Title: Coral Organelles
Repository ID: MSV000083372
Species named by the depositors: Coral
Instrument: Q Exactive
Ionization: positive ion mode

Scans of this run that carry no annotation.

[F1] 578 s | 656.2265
"mass","Rel. Int. (%)"
"167.058","2"
"181.072","8"
"223.061","5"
"237.080","100"
"238.079","24"
"239.078","16"
"300.064","2"
"311.097","4"
"312.099","2"

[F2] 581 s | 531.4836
"mass","Rel. Int. (%)"
"119.084","7"
"138.904","5"
"154.083","6"
"193.083","6"
"201.091","5"
"203.026","5"
"209.078","6"
"222.881","5"
"239.095","5"
"240.020","11"
"247.088","6"
"247.796","5"
"276.128","6"
"336.200","6"
"363.260","5"
"473.268","5"
"529.365","7"
"529.400","6"
"531.483","100"

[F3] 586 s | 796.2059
"mass","Rel. Int. (%)"
"167.058","9"
"169.053","4"
"223.062","10"
"225.044","8"
"226.044","4"
"237.078","42"
"238.080","20"
"239.079","23"
"240.081","9"
"281.052","4"
"285.008","10"
"286.007","10"
"287.009","12"
"299.063","27"
"300.063","14"
"301.059","20"
"302.057","8"
"303.056","4"
"355.070","25"
"356.069","26"
"357.067","38"
"358.066","14"
"359.026","12"
"360.028","11"
"361.025","23"
"362.027","13"
"363.021","4"
"371.095","5"
"372.103","6"
"373.094","11"
"374.080","5"
"375.074","3"
"430.085","6"
"431.087","10"
"432.086","5"
"796.205","100"

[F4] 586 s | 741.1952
"mass","Rel. Int. (%)"
"147.066","4"
"149.046","11"
"167.055","39"
"168.056","5"
"207.034","3"
"221.085","4"
"225.042","24"
"226.044","4"
"227.035","3"
"239.095","31"
"240.095","6"
"241.095","3"
"281.049","13"
"282.054","4"
"285.009","10"
"299.061","100"
"300.061","29"
"301.059","14"
"302.066","3"
"303.017","3"
"341.015","7"
"343.005","3"
"344.975","16"
"345.978","4"
"346.976","3"
"355.068","16"
"356.067","5"
"359.027","44"
"360.028","13"
"361.024","8"
"362.026","3"
"415.039","19"
"416.038","7"
"417.034","4"
"429.087","4"
"503.108","3"

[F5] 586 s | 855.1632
"mass","Rel. Int. (%)"
"122.032","3"
"142.937","4"
"162.908","4"
"168.056","4"
"169.057","3"
"209.073","3"
"234.226","3"
"239.091","4"
"295.198","5"
"299.055","7"
"300.056","4"
"300.111","3"
"310.176","3"
"322.923","3"
"355.066","5"
"356.072","8"
"359.076","4"
"361.024","4"
"373.070","7"
"414.324","3"
"561.938","3"
"569.372","8"
"623.413","4"
"637.896","3"
"781.312","3"
"792.294","3"
"795.208","100"
"796.102","4"
"796.201","93"
"797.118","9"
"797.205","88"
"797.722","4"
"798.202","34"
"799.193","15"
"800.201","3"
"851.631","4"

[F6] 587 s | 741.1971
"mass","Rel. Int. (%)"
"147.066","11"
"149.045","6"
"167.056","36"
"184.888","4"
"190.900","5"
"221.096","4"
"225.043","31"
"226.046","6"
"227.046","5"
"239.092","38"
"240.092","10"
"241.089","8"
"263.131","4"
"281.051","10"
"283.033","7"
"285.002","9"
"299.059","100"
"300.061","24"
"301.055","11"
"303.003","6"
"326.963","5"
"341.026","7"
"344.977","13"
"345.981","6"
"355.073","11"
"356.062","14"
"359.025","33"
"360.028","26"
"361.026","10"
"415.034","20"
"416.031","12"
"418.999","6"
"429.093","10"
"430.085","6"
"569.386","13"
"570.380","13"

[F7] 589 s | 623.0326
"mass","Rel. Int. (%)"
"243.942","4"
"245.939","6"
"267.938","4"
"270.917","4"
"285.951","4"
"287.945","6"
"288.011","4"
"288.928","5"
"289.942","7"
"290.928","6"
"291.933","8"
"309.947","9"
"311.944","9"
"331.952","23"
"333.952","11"
"351.960","10"
"352.950","4"
"353.951","7"
"354.944","8"
"373.960","5"
"391.974","7"
"393.972","27"
"395.969","5"
"413.975","19"
"415.969","12"
"455.989","29"
"457.978","8"
"475.996","25"
"477.992","48"
"478.984","5"
"539.925","5"
"540.007","100"
"541.013","17"
"558.016","26"
"559.025","5"
"623.031","78"

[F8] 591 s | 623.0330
"mass","Rel. Int. (%)"
"125.994","5"
"245.936","5"
"247.930","6"
"287.949","4"
"289.941","6"
"290.928","10"
"291.940","5"
"309.966","5"
"311.945","6"
"329.960","10"
"331.951","10"
"333.955","5"
"336.945","5"
"350.948","5"
"351.960","9"
"353.954","6"
"393.970","34"
"395.965","7"
"411.988","4"
"413.977","16"
"415.971","20"
"416.954","4"
"433.985","5"
"455.981","14"
"457.982","5"
"475.990","36"
"476.987","4"
"477.990","36"
"495.992","4"
"519.995","4"
"540.006","100"
"541.005","13"
"558.017","38"
"559.019","5"
"602.013","6"
"623.036","84"

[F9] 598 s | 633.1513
"mass","Rel. Int. (%)"
"163.055","18"
"177.086","28"
"223.055","18"
"224.068","19"
"279.156","18"
"281.051","21"
"284.816","18"
"295.152","29"
"300.061","21"
"323.102","23"
"355.070","17"
"357.064","27"
"358.059","42"
"382.204","19"
"396.216","21"
"425.194","23"
"438.217","39"
"441.127","19"
"544.991","19"
"633.144","100"

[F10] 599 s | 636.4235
"mass","Rel. Int. (%)"
"100.113","6"
"138.060","6"
"144.004","6"
"149.141","5"
"171.071","6"
"174.140","5"
"177.101","4"
"190.904","7"
"194.118","5"
"228.199","5"
"247.915","5"
"252.280","4"
"281.105","5"
"309.331","5"
"310.312","10"
"313.280","4"
"320.994","4"
"322.264","5"
"323.130","4"
"331.145","5"
"334.241","9"
"342.975","4"
"352.255","10"
"367.020","5"
"375.249","4"
"382.207","7"
"396.211","22"
"397.206","8"
"438.227","11"
"439.219","11"
"465.345","4"
"556.424","4"
"575.442","5"
"633.153","9"
"634.150","10"
"636.428","100"

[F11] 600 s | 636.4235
"mass","Rel. Int. (%)"
"101.045","3"
"111.117","3"
"134.981","3"
"138.063","5"
"178.019","5"
"197.067","3"
"217.145","4"
"228.876","4"
"265.101","5"
"311.302","3"
"327.339","5"
"328.150","4"
"338.234","5"
"342.023","3"
"343.152","3"
"350.205","3"
"352.255","8"
"353.257","3"
"375.180","3"
"375.881","4"
"396.220","17"
"420.223","5"
"438.225","12"
"532.270","3"
"567.198","4"
"569.069","4"
"574.444","4"
"634.149","9"
"636.422","100"

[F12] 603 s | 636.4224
"mass","Rel. Int. (%)"
"125.937","3"
"133.973","3"
"170.033","3"
"175.027","5"
"189.021","3"
"205.118","4"
"223.093","3"
"249.110","3"
"255.231","5"
"257.112","4"
"293.115","3"
"297.121","3"
"310.834","3"
"327.339","7"
"334.248","5"
"338.779","3"
"347.197","3"
"349.008","4"
"352.254","8"
"379.255","3"
"396.219","5"
"397.217","5"
"407.829","3"
"420.219","4"
"424.195","3"
"438.227","8"
"516.255","3"
"576.438","4"
"614.369","3"
"633.154","7"
"634.135","3"
"634.165","5"
"636.423","100"

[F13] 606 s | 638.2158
"mass","Rel. Int. (%)"
"107.050","3"
"125.046","3"
"137.089","3"
"176.063","3"
"186.902","6"
"209.078","5"
"231.108","3"
"240.206","3"
"297.953","3"
"310.312","8"
"323.181","3"
"327.327","3"
"352.245","4"
"365.152","4"
"382.194","7"
"388.700","4"
"396.215","11"
"397.140","3"
"397.222","5"
"420.219","7"
"424.214","4"
"438.219","13"
"574.454","3"
"579.003","4"
"595.162","4"
"635.167","7"
"636.247","4"
"636.362","13"
"636.421","100"

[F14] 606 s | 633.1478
"mass","Rel. Int. (%)"
"133.866","18"
"176.063","17"
"178.988","17"
"181.088","16"
"188.022","16"
"202.995","17"
"267.049","16"
"281.053","28"
"282.921","21"
"284.978","16"
"297.128","16"
"308.147","17"
"315.157","17"
"325.127","25"
"327.148","20"
"337.116","20"
"339.129","17"
"343.226","16"
"356.873","16"
"357.072","17"
"357.215","16"
"376.082","18"
"396.223","29"
"397.222","16"
"402.093","27"
"438.215","23"
"438.257","20"
"487.380","18"
"496.110","17"
"504.375","16"
"517.158","16"
"631.500","24"
"633.148","100"

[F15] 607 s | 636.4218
"mass","Rel. Int. (%)"
"135.117","4"
"176.065","6"
"190.898","4"
"267.101","5"
"291.082","4"
"299.129","4"
"320.230","4"
"323.090","4"
"327.334","5"
"347.068","4"
"349.142","4"
"352.251","4"
"353.252","4"
"356.842","4"
"378.192","4"
"382.203","5"
"384.260","4"
"393.106","4"
"396.211","20"
"397.209","6"
"420.210","9"
"424.200","5"
"438.232","8"
"444.975","4"
"497.240","4"
"505.264","4"
"556.448","4"
"596.470","4"
"624.767","4"
"633.107","5"
"633.140","7"
"633.449","4"
"634.154","14"
"634.404","4"
"636.426","100"

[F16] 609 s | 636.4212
"mass","Rel. Int. (%)"
"95.087","4"
"121.063","4"
"125.942","3"
"132.018","5"
"140.046","4"
"162.131","3"
"175.029","5"
"188.961","4"
"197.113","4"
"204.068","3"
"205.037","4"
"217.081","4"
"219.105","5"
"238.258","4"
"241.072","4"
"299.108","4"
"320.233","5"
"322.149","5"
"335.016","5"
"382.207","6"
"396.208","8"
"405.182","3"
"435.189","5"
"438.226","12"
"469.198","3"
"547.422","3"
"568.205","4"
"633.146","6"
"634.139","3"
"636.420","100"

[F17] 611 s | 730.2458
"mass","Rel. Int. (%)"
"163.036","2"
"170.117","2"
"175.043","2"
"175.134","3"
"181.071","4"
"182.063","3"
"204.103","2"
"211.059","3"
"223.065","4"
"224.045","2"
"237.079","100"
"238.077","28"
"238.117","2"
"239.076","20"
"278.950","3"
"292.177","3"
"299.057","4"
"299.091","2"
"311.091","7"
"315.117","3"
"333.026","2"
"357.062","4"
"387.204","2"
"427.159","2"
"435.205","2"
"443.302","2"
"467.084","2"
"479.109","3"
"495.246","2"
"588.563","3"
"667.407","3"
"686.452","3"
"687.532","2"
"710.360","2"

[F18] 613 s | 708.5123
"mass","Rel. Int. (%)"
"158.973","5"
"184.972","5"
"199.170","7"
"209.073","5"
"225.954","5"
"253.016","6"
"269.993","6"
"272.980","5"
"275.050","5"
"301.135","5"
"304.947","5"
"308.268","8"
"359.312","6"
"392.984","8"
"439.202","8"
"440.225","8"
"445.135","5"
"485.097","5"
"495.156","9"
"495.267","49"
"496.268","28"
"497.272","11"
"533.021","6"
"551.254","7"
"551.326","100"
"552.336","44"
"553.328","9"
"571.269","5"
"587.540","5"
"607.387","70"
"608.398","20"
"609.401","5"
"637.413","11"
"663.452","40"
"664.457","16"

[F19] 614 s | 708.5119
"mass","Rel. Int. (%)"
"132.983","2"
"165.061","2"
"175.037","3"
"192.075","3"
"206.891","2"
"240.900","3"
"272.952","2"
"357.071","2"
"376.075","2"
"383.140","5"
"439.199","19"
"440.173","2"
"440.212","6"
"479.148","2"
"485.139","3"
"495.140","2"
"495.264","100"
"496.267","29"
"497.292","8"
"551.328","90"
"552.327","27"
"553.325","8"
"607.388","60"
"608.324","5"
"608.394","29"
"609.395","11"
"637.430","4"
"663.237","2"
"663.396","5"
"663.452","52"
"664.458","16"
"665.463","4"
"705.390","2"

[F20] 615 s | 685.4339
"mass","Rel. Int. (%)"
"685.434","100"

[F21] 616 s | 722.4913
"mass","Rel. Int. (%)"
"439.198","6"
"495.256","26"
"496.252","9"
"497.271","3"
"551.218","3"
"551.314","24"
"552.333","9"
"553.328","3"
"607.283","3"
"607.379","16"
"608.390","7"
"609.401","3"
"663.447","9"
"664.449","4"
"685.217","2"
"685.420","100"
"686.421","6"

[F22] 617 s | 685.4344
"mass","Rel. Int. (%)"
"685.253","1"
"685.435","100"

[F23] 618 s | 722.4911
"mass","Rel. Int. (%)"
"98.043","3"
"135.115","3"
"216.934","3"
"219.105","3"
"224.073","3"
"227.127","3"
"255.990","3"
"258.882","3"
"261.016","3"
"262.926","3"
"284.094","3"
"289.168","3"
"359.018","3"
"384.018","3"
"387.796","3"
"415.986","3"
"433.182","3"
"439.210","8"
"463.021","3"
"495.264","33"
"496.276","10"
"497.269","4"
"551.326","20"
"552.332","6"
"553.335","4"
"606.991","3"
"607.382","14"
"608.404","5"
"640.000","2"
"663.452","11"
"664.446","11"
"664.485","6"
"685.436","100"
"686.442","6"

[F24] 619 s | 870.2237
"mass","Rel. Int. (%)"
"98.924","8"
"140.073","10"
"147.084","7"
"149.048","10"
"167.058","8"
"203.033","8"
"209.072","9"
"223.061","14"
"225.035","8"
"237.077","28"
"239.076","11"
"285.010","21"
"297.082","9"
"299.066","27"
"301.059","10"
"302.188","7"
"304.046","8"
"319.136","9"
"333.137","8"
"355.069","16"
"356.067","18"
"357.068","34"
"359.024","11"
"359.078","8"
"360.034","12"
"362.026","11"
"373.089","18"
"374.095","15"
"391.209","9"
"417.055","9"
"500.957","9"
"507.244","9"
"634.414","10"
"636.429","15"
"636.483","7"
"870.222","100"

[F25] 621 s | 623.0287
"mass","Rel. Int. (%)"
"175.032","9"
"181.090","7"
"189.166","7"
"192.072","8"
"202.038","7"
"204.973","7"
"207.057","7"
"238.978","8"
"268.984","9"
"269.941","10"
"287.950","14"
"289.947","10"
"290.816","7"
"290.925","11"
"292.921","9"
"309.943","7"
"312.932","14"
"321.128","7"
"331.958","18"
"351.949","13"
"354.938","7"
"391.977","9"
"393.971","10"
"394.974","7"
"413.974","14"
"415.971","27"
"416.951","10"
"455.983","15"
"475.995","20"
"477.987","48"
"539.921","7"
"540.007","100"
"540.996","13"
"542.002","11"
"558.009","41"
"623.037","93"

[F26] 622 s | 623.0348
"mass","Rel. Int. (%)"
"103.951","8"
"149.010","7"
"181.081","7"
"184.971","9"
"193.012","7"
"212.916","7"
"226.946","10"
"267.942","11"
"268.975","8"
"271.111","8"
"331.955","33"
"333.960","9"
"334.918","9"
"352.946","10"
"353.960","11"
"370.947","7"
"373.970","8"
"393.974","26"
"394.973","12"
"395.970","15"
"413.976","18"
"414.958","7"
"415.975","24"
"416.957","18"
"455.987","19"
"457.981","20"
"475.959","9"
"475.994","21"
"477.991","57"
"494.020","8"
"540.009","69"
"540.981","9"
"541.014","20"
"558.024","27"
"559.017","10"
"623.028","100"

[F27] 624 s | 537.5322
"mass","Rel. Int. (%)"
"116.986","2"
"200.868","2"
"241.903","2"
"253.143","2"
"281.293","22"
"281.727","2"
"282.278","100"
"283.214","3"
"283.280","25"
"284.284","5"
"299.302","19"
"300.315","3"
"336.807","3"
"354.816","3"
"355.070","4"
"381.798","2"

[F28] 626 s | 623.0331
"mass","Rel. Int. (%)"
"148.000","12"
"165.944","9"
"166.119","10"
"177.052","9"
"203.028","13"
"204.973","11"
"226.956","10"
"232.090","9"
"269.939","15"
"281.303","9"
"287.947","13"
"288.933","11"
"289.945","14"
"290.021","20"
"299.309","10"
"307.957","9"
"331.953","14"
"333.944","18"
"351.958","23"
"373.964","9"
"393.967","17"
"405.225","9"
"413.971","26"
"415.962","15"
"436.984","11"
"455.983","27"
"457.976","18"
"475.992","25"
"477.019","9"
"477.988","84"
"540.007","100"
"541.010","19"
"558.021","41"
"559.510","22"
"560.517","44"
"623.029","94"

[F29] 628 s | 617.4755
"mass","Rel. Int. (%)"
"140.072","4"
"142.138","4"
"171.956","4"
"184.880","3"
"184.978","3"
"185.899","4"
"195.103","4"
"216.921","6"
"231.064","6"
"265.073","4"
"315.189","3"
"318.085","4"
"320.994","3"
"481.044","4"
"489.255","3"
"559.121","3"
"559.421","4"
"559.517","100"
"560.517","34"
"561.539","5"
"615.501","5"
"615.578","17"

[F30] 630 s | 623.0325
"mass","Rel. Int. (%)"
"137.996","10"
"162.016","9"
"204.973","10"
"210.052","12"
"223.089","8"
"245.933","10"
"249.974","8"
"265.952","8"
"267.944","10"
"269.929","8"
"289.945","13"
"307.954","8"
"331.954","16"
"343.063","8"
"349.964","14"
"353.962","8"
"393.921","9"
"393.970","26"
"394.982","9"
"408.663","8"
"413.975","31"
"414.960","11"
"415.983","20"
"455.980","16"
"457.002","9"
"475.987","33"
"477.004","9"
"477.990","30"
"494.005","8"
"540.007","100"
"541.013","21"
"558.026","35"
"559.516","15"
"560.117","11"
"562.519","11"
"623.031","62"

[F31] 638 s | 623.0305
"mass","Rel. Int. (%)"
"132.985","8"
"133.968","10"
"168.000","8"
"175.041","13"
"183.956","11"
"189.972","10"
"198.993","9"
"199.055","10"
"207.068","8"
"226.951","27"
"229.080","9"
"245.937","15"
"250.904","8"
"265.948","8"
"267.943","9"
"288.941","11"
"289.945","18"
"290.006","17"
"290.913","10"
"291.948","8"
"311.945","14"
"331.941","18"
"353.945","9"
"373.955","12"
"393.958","27"
"413.974","13"
"415.978","10"
"455.985","12"
"457.985","9"
"476.005","11"
"478.007","31"
"478.978","8"
"540.007","81"
"558.011","26"
"602.025","12"
"623.035","100"

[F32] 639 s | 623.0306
"mass","Rel. Int. (%)"
"138.013","10"
"146.955","12"
"162.050","15"
"168.002","15"
"204.990","10"
"216.922","10"
"221.117","10"
"239.134","10"
"274.931","11"
"289.954","13"
"290.926","13"
"290.983","10"
"291.935","11"
"295.218","10"
"329.954","12"
"331.951","14"
"333.941","15"
"336.945","10"
"349.967","10"
"352.949","10"
"353.954","29"
"368.791","10"
"393.961","20"
"413.993","14"
"455.991","20"
"475.993","36"
"477.983","34"
"478.964","15"
"494.011","10"
"519.995","18"
"539.932","15"
"540.004","100"
"541.010","22"
"558.011","55"
"563.363","10"
"623.039","71"

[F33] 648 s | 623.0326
"mass","Rel. Int. (%)"
"113.049","9"
"123.997","12"
"125.992","12"
"145.997","16"
"153.050","9"
"164.925","11"
"175.026","12"
"206.972","18"
"216.934","9"
"226.949","13"
"227.963","9"
"270.014","11"
"289.945","14"
"290.161","10"
"291.939","9"
"311.947","10"
"312.084","9"
"313.287","9"
"331.951","24"
"336.969","10"
"351.960","20"
"393.973","41"
"396.962","9"
"408.913","10"
"415.970","14"
"417.214","12"
"455.983","22"
"458.990","10"
"475.995","24"
"477.991","38"
"485.113","10"
"540.003","100"
"540.989","13"
"558.017","45"
"619.417","12"
"623.032","83"

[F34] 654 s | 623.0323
"mass","Rel. Int. (%)"
"158.965","21"
"173.964","16"
"175.034","19"
"176.068","12"
"204.972","12"
"208.980","8"
"216.928","20"
"226.951","20"
"227.912","9"
"243.946","9"
"247.932","9"
"269.933","12"
"289.947","23"
"291.916","9"
"291.938","11"
"292.929","10"
"329.966","11"
"331.957","10"
"333.947","9"
"352.933","12"
"365.178","20"
"393.971","34"
"413.977","23"
"415.963","14"
"416.976","12"
"455.984","28"
"457.990","13"
"475.992","32"
"477.988","29"
"519.993","8"
"540.001","100"
"540.996","13"
"558.015","34"
"559.137","9"
"602.033","9"
"623.035","65"

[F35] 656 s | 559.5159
"mass","Rel. Int. (%)"
"158.956","12"
"169.005","7"
"189.061","4"
"190.086","5"
"213.067","5"
"219.098","5"
"219.915","5"
"220.982","4"
"226.865","5"
"226.949","7"
"239.956","4"
"251.097","5"
"261.141","4"
"266.988","5"
"274.081","5"
"318.063","5"
"368.994","4"
"381.107","5"
"391.231","4"
"489.270","5"
"491.235","5"
"515.395","4"
"559.515","100"

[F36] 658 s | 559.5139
"mass","Rel. Int. (%)"
"123.045","7"
"137.054","5"
"148.933","6"
"158.967","10"
"163.005","5"
"175.026","8"
"189.055","5"
"207.957","5"
"218.918","5"
"226.953","6"
"239.030","7"
"253.115","5"
"261.020","6"
"266.138","5"
"281.215","7"
"285.002","6"
"301.174","6"
"324.146","5"
"403.246","6"
"494.224","5"
"557.440","6"
"559.521","100"

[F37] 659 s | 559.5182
"mass","Rel. Int. (%)"
"106.979","6"
"125.097","7"
"135.002","13"
"158.966","10"
"187.020","6"
"190.039","6"
"196.950","6"
"203.063","7"
"218.018","6"
"219.036","6"
"226.958","10"
"232.971","6"
"259.108","5"
"261.103","6"
"281.128","6"
"291.147","5"
"305.034","6"
"314.124","6"
"323.944","5"
"374.912","6"
"443.319","6"
"491.017","6"
"557.432","7"
"559.514","100"

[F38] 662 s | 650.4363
"mass","Rel. Int. (%)"
"121.100","6"
"123.042","6"
"158.961","17"
"167.057","5"
"175.007","6"
"175.030","5"
"176.061","5"
"217.050","5"
"245.071","6"
"271.127","5"
"274.969","6"
"299.023","5"
"303.189","5"
"330.064","5"
"343.183","5"
"396.178","5"
"396.219","5"
"398.214","5"
"400.977","5"
"435.411","5"
"438.233","8"
"445.927","5"
"455.885","6"
"458.389","5"
"505.105","6"
"613.081","5"
"650.439","100"

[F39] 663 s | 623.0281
"mass","Rel. Int. (%)"
"123.044","16"
"125.988","10"
"132.989","8"
"165.035","9"
"169.030","10"
"170.016","9"
"172.982","8"
"191.900","8"
"193.010","8"
"205.051","9"
"216.921","18"
"226.956","10"
"227.945","8"
"229.011","9"
"239.070","10"
"240.918","8"
"242.947","12"
"244.981","9"
"259.003","8"
"267.097","10"
"282.978","8"
"302.848","8"
"336.982","8"
"337.034","9"
"351.175","10"
"415.988","14"
"416.991","10"
"438.186","9"
"476.001","14"
"477.008","10"
"477.983","10"
"495.923","8"
"540.003","55"
"541.007","9"
"564.879","9"
"623.025","100"

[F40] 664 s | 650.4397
"mass","Rel. Int. (%)"
"107.968","6"
"136.059","8"
"140.059","7"
"170.030","6"
"176.064","7"
"182.082","6"
"191.033","5"
"205.044","7"
"211.221","7"
"224.976","5"
"242.842","5"
"255.984","6"
"261.137","5"
"268.147","6"
"270.974","5"
"311.007","6"
"331.067","5"
"345.199","5"
"368.138","5"
"373.025","5"
"379.001","6"
"396.215","10"
"438.177","5"
"438.219","8"
"439.165","5"
"453.302","7"
"481.018","5"
"562.257","5"
"587.557","6"
"592.812","5"
"647.443","5"
"648.507","7"
"650.439","100"
